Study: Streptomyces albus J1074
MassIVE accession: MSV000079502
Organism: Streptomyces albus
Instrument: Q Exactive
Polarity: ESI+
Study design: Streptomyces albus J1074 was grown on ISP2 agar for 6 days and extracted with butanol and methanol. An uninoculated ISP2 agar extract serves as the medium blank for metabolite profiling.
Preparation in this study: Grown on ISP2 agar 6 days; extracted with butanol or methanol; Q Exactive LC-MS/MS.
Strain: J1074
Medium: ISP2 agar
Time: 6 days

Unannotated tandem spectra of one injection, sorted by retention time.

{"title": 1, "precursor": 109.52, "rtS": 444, "peak_mz": [81.0704, 85.0074, 86.0068, 87.0046, 90.9481, 96.0098], "y": [2, 7, 5, 100, 4, 6]}

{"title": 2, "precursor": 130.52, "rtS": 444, "peak_mz": [85.0074, 85.0403, 85.9461, 87.0046, 88.0760, 89.9069, 96.0098, 97.0158, 113.9640, 126.9723, 128.9514], "y": [27, 14, 2, 100, 2, 3, 8, 3, 56, 8, 2]}

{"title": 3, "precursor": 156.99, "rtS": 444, "peak_mz": [83.0860, 92.9487, 93.0705, 95.0860, 97.0654, 111.0806, 115.9643, 116.9725, 121.1013, 130.9594, 133.9749, 139.1118], "y": [2, 5, 2, 2, 2, 2, 100, 2, 1, 1, 17, 3]}

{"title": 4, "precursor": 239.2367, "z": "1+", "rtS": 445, "peak_mz": [81.0704, 83.0861, 85.0651, 85.1017, 89.0601, 95.0860, 97.1015, 105.0338, 109.1014, 111.1172, 123.1172, 137.1323, 221.9550, 236.9618], "y": [57, 37, 2, 58, 2, 100, 16, 1, 48, 2, 11, 2, 1, 1]}

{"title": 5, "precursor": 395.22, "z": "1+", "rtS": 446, "peak_mz": [116.9723, 158.9948, 170.9948, 173.0106, 174.9898, 177.0056, 181.0522, 185.0104, 187.0264, 189.0055, 191.0212, 195.0678, 199.0266, 203.0212, 209.0830, 313.1671, 331.1776, 349.1890], "y": [19, 48, 21, 100, 63, 62, 25, 25, 39, 89, 21, 23, 25, 32, 30, 34, 70, 41]}

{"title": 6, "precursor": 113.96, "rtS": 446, "peak_mz": [86.0606, 90.9482, 91.0011, 96.0813, 97.0652, 100.0065, 113.9640], "y": [4, 100, 100, 24, 4, 32, 66]}

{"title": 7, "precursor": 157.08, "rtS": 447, "peak_mz": [81.0707, 83.0860, 92.9485, 95.0856, 97.0652, 111.0806, 115.9643, 133.9747, 139.1117, 157.0836], "y": [2, 2, 3, 1, 2, 1, 100, 21, 2, 42]}

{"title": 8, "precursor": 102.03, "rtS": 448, "peak_mz": [88.0236, 90.0012, 91.0010, 99.0067, 100.0063], "y": [65, 100, 43, 21, 8]}

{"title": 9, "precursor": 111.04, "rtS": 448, "peak_mz": [84.9463, 88.0047, 97.0099, 98.9616, 106.0150], "y": [1, 100, 42, 2, 2]}

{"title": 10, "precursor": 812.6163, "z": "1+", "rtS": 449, "peak_mz": [86.0970, 125.0001, 146.9817, 184.0734, 185.0764, 196.0737, 607.5693, 629.5440], "y": [10, 3, 15, 100, 2, 5, 2, 3]}

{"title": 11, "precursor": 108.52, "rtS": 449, "peak_mz": [81.0705, 84.0105, 85.0074, 86.0068, 88.0048, 94.0131, 95.0116], "y": [35, 8, 90, 100, 13, 6, 8]}

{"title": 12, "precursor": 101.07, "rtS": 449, "peak_mz": [80.9961, 83.0497, 84.0895, 89.0025, 90.0013, 94.9443, 98.0075, 99.0063, 101.0714], "y": [2, 34, 7, 100, 39, 2, 29, 12, 69]}

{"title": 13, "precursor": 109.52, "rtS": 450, "peak_mz": [81.0703, 85.0073, 86.0069, 87.0045, 90.9482, 96.0098], "y": [1, 9, 5, 100, 4, 5]}

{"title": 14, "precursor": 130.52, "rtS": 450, "peak_mz": [84.0452, 85.0074, 85.0402, 87.0046, 94.0124, 96.0097, 97.0164, 107.9504, 112.9672, 113.9639, 114.9637, 120.9652, 126.9720, 128.9510], "y": [1, 25, 10, 100, 2, 7, 2, 1, 2, 52, 1, 1, 7, 1]}

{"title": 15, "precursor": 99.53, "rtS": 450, "peak_mz": [81.0704, 83.0862, 84.9462, 88.0048, 97.0100], "y": [3, 4, 3, 100, 39]}

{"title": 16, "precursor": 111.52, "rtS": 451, "peak_mz": [88.0048, 89.0024, 97.0099, 98.0076, 98.9618, 100.9570, 106.0149], "y": [100, 56, 32, 18, 1, 1, 1]}

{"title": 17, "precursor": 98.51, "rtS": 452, "peak_mz": [81.0703, 87.0045, 90.9482, 93.0042, 96.0099], "y": [8, 100, 8, 1, 8]}

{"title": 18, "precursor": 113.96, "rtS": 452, "peak_mz": [81.9961, 83.0860, 90.0011, 90.9481, 91.0010, 91.0577, 96.0810, 97.0652, 100.0062, 104.0694, 108.9584, 113.9637], "y": [2, 2, 10, 52, 100, 4, 17, 4, 31, 2, 3, 29]}

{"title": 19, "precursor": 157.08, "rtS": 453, "peak_mz": [81.0703, 92.9484, 93.0706, 97.1017, 111.0806, 111.1170, 115.9643, 116.9721, 133.9748, 137.1499, 139.1115, 157.0837], "y": [2, 6, 1, 1, 1, 2, 100, 2, 16, 1, 1, 33]}

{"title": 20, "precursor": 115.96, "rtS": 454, "peak_mz": [81.9132, 92.9486, 93.0372], "y": [4, 100, 7]}

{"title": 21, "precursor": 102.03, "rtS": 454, "peak_mz": [88.0238, 90.0013, 91.0012, 99.0065, 100.0061], "y": [31, 100, 15, 42, 9]}

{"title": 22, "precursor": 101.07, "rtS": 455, "peak_mz": [83.0496, 84.0893, 89.0024, 90.0011, 97.8715, 98.0076, 99.0064, 101.0713], "y": [26, 6, 100, 33, 1, 29, 13, 57]}

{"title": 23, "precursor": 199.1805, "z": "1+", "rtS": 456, "peak_mz": [83.0861, 100.0759, 111.1171, 117.1026, 199.1801], "y": [18, 74, 63, 7, 100]}

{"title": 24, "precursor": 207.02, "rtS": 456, "peak_mz": [109.1013, 115.9643, 116.9721, 122.8423, 133.9745, 165.1137, 165.9907, 184.0012, 189.1644], "y": [1, 100, 2, 1, 14, 6, 8, 12, 2]}

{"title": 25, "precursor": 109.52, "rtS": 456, "peak_mz": [81.0706, 85.0073, 86.0068, 87.0046, 90.9480, 96.0095], "y": [1, 8, 8, 100, 4, 5]}

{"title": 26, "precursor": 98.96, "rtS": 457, "peak_mz": [81.0705, 84.9462, 87.0045, 88.0047, 90.9482, 97.0099, 98.9615], "y": [11, 3, 19, 100, 3, 29, 3]}

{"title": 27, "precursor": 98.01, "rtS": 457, "peak_mz": [86.0072, 87.0046, 90.9484, 95.8799, 96.0100], "y": [3, 100, 13, 3, 5]}

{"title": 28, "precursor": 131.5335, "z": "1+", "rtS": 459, "peak_mz": [86.0969, 88.0047, 97.0099, 100.0147, 115.9643, 116.9724, 121.9663], "y": [1, 100, 27, 1, 28, 5, 2]}

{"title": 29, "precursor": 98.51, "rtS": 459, "peak_mz": [81.0704, 87.0045, 90.9481, 96.0097], "y": [15, 100, 8, 4]}

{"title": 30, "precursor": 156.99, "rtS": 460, "peak_mz": [83.0865, 92.9484, 97.0651, 97.1016, 111.0807, 115.9643, 133.9747, 139.1122], "y": [1, 7, 1, 2, 1, 100, 14, 1]}

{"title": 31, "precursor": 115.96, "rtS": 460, "peak_mz": [92.9485], "y": [100]}

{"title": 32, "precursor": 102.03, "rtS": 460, "peak_mz": [88.0236, 90.0012, 91.0010, 99.0064], "y": [43, 100, 27, 38]}

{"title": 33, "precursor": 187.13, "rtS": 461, "peak_mz": [83.0862, 88.0221, 90.1160, 95.9406, 100.9569, 104.9521, 116.9519, 117.9597, 118.9675, 119.9753, 128.1190, 134.9624, 135.9701, 141.9833, 142.0689, 145.9553, 163.9646, 187.1261], "y": [17, 94, 2, 3, 4, 4, 100, 56, 54, 46, 3, 33, 3, 17, 3, 19, 31, 73]}

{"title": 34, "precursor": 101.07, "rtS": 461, "peak_mz": [83.0496, 84.0893, 89.0024, 90.0012, 98.0077, 99.0064, 101.0713], "y": [27, 7, 100, 29, 27, 13, 72]}

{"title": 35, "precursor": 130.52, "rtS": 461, "peak_mz": [85.0074, 85.0403, 85.9462, 87.0045, 96.0097, 97.0163, 112.9669, 113.9639, 126.9719], "y": [38, 13, 2, 100, 11, 8, 3, 56, 9]}

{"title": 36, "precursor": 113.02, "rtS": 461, "peak_mz": [80.9961, 89.0024, 90.0012, 95.0498, 95.0863, 98.0079, 99.0063], "y": [2, 18, 100, 5, 5, 6, 41]}

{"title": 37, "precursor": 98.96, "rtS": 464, "peak_mz": [81.0704, 84.9462, 87.0045, 88.0048, 90.9483, 97.0099, 98.9616], "y": [12, 3, 14, 100, 2, 34, 4]}

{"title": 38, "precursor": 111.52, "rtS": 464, "peak_mz": [88.0047, 89.0024, 97.0099, 98.0076, 98.9617], "y": [100, 54, 26, 12, 2]}

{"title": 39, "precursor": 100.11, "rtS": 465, "peak_mz": [83.0861, 86.9417, 88.0048, 89.0025, 97.0100, 98.0077, 100.1125], "y": [51, 2, 66, 100, 17, 36, 20]}

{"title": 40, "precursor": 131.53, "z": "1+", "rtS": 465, "peak_mz": [86.0972, 88.0047, 97.0099, 100.0146, 115.9643, 116.9724, 121.9663], "y": [1, 100, 26, 2, 26, 5, 5]}

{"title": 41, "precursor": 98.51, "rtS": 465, "peak_mz": [81.0703, 82.9669, 87.0046, 90.9482, 96.0097], "y": [16, 2, 100, 11, 3]}

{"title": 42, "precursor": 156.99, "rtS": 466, "peak_mz": [92.9487, 115.9643, 116.9721, 121.1012, 133.9748], "y": [5, 100, 2, 1, 16]}

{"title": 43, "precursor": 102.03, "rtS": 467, "peak_mz": [88.0237, 90.0012, 91.0010, 99.0065], "y": [32, 100, 16, 34]}

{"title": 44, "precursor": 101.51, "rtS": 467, "peak_mz": [83.0499, 85.9493, 90.0012, 99.0067], "y": [30, 3, 100, 30]}

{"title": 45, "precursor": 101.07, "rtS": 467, "peak_mz": [80.9960, 83.0497, 84.0454, 84.0895, 89.0024, 90.0012, 98.0077, 99.0065, 101.0714], "y": [2, 27, 1, 7, 100, 32, 34, 13, 93]}

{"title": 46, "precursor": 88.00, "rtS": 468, "peak_mz": [86.0068], "y": [100]}

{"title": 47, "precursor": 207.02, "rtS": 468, "peak_mz": [115.9644, 116.9724, 124.0876, 128.8417, 133.9747, 148.0871, 165.1134, 165.9908, 184.0016, 189.1626], "y": [100, 3, 2, 2, 15, 3, 10, 8, 10, 2]}

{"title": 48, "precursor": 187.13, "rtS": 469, "peak_mz": [83.0861, 88.0220, 94.9440, 96.1088, 100.9571, 116.9519, 117.9596, 118.9675, 119.0822, 119.9753, 134.9625, 135.9700, 141.9834, 142.0683, 145.9544, 163.9650, 187.1263], "y": [16, 100, 3, 2, 12, 94, 53, 48, 3, 38, 23, 10, 11, 4, 10, 25, 70]}

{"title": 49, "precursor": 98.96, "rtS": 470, "peak_mz": [81.0705, 84.9461, 87.0047, 88.0048, 90.9485, 97.0099, 98.9617], "y": [13, 2, 12, 100, 2, 35, 4]}

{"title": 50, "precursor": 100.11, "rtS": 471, "peak_mz": [83.0861, 86.9418, 88.0047, 89.0024, 97.0098, 98.0077, 100.1124], "y": [64, 2, 47, 100, 16, 35, 19]}

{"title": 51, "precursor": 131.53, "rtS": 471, "peak_mz": [86.0968, 88.0047, 97.0099, 100.0147, 103.9559, 115.9642, 116.9723, 121.9662], "y": [3, 100, 30, 2, 1, 26, 4, 11]}

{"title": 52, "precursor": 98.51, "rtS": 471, "peak_mz": [81.0703, 87.0045, 90.9479, 96.0097], "y": [34, 100, 7, 3]}

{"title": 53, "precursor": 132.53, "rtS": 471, "peak_mz": [86.0968, 88.0047, 88.0221, 89.0024, 97.0100, 98.0077, 100.0139, 101.0115, 115.9644, 117.9597, 118.9679, 121.9667], "y": [5, 8, 3, 100, 3, 33, 2, 3, 3, 25, 4, 3]}

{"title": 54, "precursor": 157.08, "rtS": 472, "peak_mz": [92.9486, 97.0652, 111.0807, 115.9643, 116.9716, 133.9748], "y": [3, 2, 1, 100, 2, 14]}

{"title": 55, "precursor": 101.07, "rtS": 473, "peak_mz": [83.0497, 84.0895, 89.0025, 90.0012, 98.0076, 99.0064, 101.0713], "y": [24, 7, 76, 27, 28, 4, 100]}

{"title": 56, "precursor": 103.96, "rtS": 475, "peak_mz": [104.0708, 104.1074], "y": [23, 100]}

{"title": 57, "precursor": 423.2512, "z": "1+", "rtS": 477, "peak_mz": [116.9721, 145.0160, 158.9951, 170.9949, 173.0106, 174.9901, 177.0055, 181.0520, 185.0108, 187.0263, 189.0056, 191.0213, 195.0676, 199.0266, 203.0210, 341.1980, 359.2083, 377.2188], "y": [19, 21, 48, 22, 94, 49, 52, 25, 30, 44, 100, 17, 26, 36, 34, 39, 57, 16]}

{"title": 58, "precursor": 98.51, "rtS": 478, "peak_mz": [81.0705, 87.0045], "y": [33, 100]}

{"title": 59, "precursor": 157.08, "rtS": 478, "peak_mz": [92.9484, 97.0651, 97.1017, 107.0012, 115.9643, 121.1018, 133.9746, 139.1111, 157.0837], "y": [2, 2, 3, 2, 100, 1, 16, 2, 61]}

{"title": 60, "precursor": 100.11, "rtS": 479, "peak_mz": [83.0861, 86.9416, 88.0048, 89.0025, 97.0100, 98.0076, 100.1124], "y": [74, 2, 53, 100, 12, 29, 27]}
